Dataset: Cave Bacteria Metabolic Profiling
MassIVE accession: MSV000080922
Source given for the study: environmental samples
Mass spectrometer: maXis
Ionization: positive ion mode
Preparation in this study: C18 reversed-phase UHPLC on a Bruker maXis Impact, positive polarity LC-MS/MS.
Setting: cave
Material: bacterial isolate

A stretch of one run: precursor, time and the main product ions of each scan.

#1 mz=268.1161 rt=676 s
10–30 %:
87.044; 98.987; 100.897; 112.072; 116.967; 126.091; 255.177
30–70 %:
172.096; 186.112
> 70 %:
101.059

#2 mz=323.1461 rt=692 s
10–30 %:
215.031; 248.009; 251.125
30–70 %:
87.042; 245.997; 260.010; 290.024
> 70 %:
278.022; 308.032; 323.147

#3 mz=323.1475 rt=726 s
10–30 %:
216.017; 245.998
30–70 %:
215.888; 227.985; 260.011; 290.021
> 70 %:
172.098; 278.022; 308.035; 323.145

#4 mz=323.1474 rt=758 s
10–30 %:
215.037; 220.872; 245.994; 248.011
30–70 %:
172.097; 278.022; 290.021; 308.036
> 70 %:
260.012; 323.147

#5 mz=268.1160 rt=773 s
10–30 %:
100.961; 172.101; 173.100; 183.101; 186.113; 222.127; 223.102; 223.134
30–70 %:
87.044
> 70 %:
101.059

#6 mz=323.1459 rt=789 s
10–30 %:
215.037; 215.889; 251.125
30–70 %:
172.098; 245.997; 260.012; 290.023; 323.145
> 70 %:
278.020; 308.031

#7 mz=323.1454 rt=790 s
10–30 %:
227.983; 251.123; 309.033
30–70 %:
172.097; 245.994; 260.008; 278.021; 290.021
> 70 %:
308.032; 323.147

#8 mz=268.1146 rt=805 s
10–30 %:
100.075; 112.076; 116.990; 172.097; 187.150; 252.139; 266.189
30–70 %:
87.044
> 70 %:
101.059; 186.111

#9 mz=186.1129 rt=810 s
10–30 %:
87.044; 98.963; 102.958; 126.052; 127.972
30–70 %:
101.060; 118.967; 126.966; 128.961
> 70 %:
116.971

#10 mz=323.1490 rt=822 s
10–30 %:
215.892; 230.002
30–70 %:
172.098; 227.984; 245.999; 260.015; 323.148
> 70 %:
278.024; 290.023; 308.034

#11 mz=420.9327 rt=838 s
10–30 %:
104.009; 172.094; 185.022; 216.968; 217.048; 217.082; 223.096; 237.989; 287.158
> 70 %:
148.982
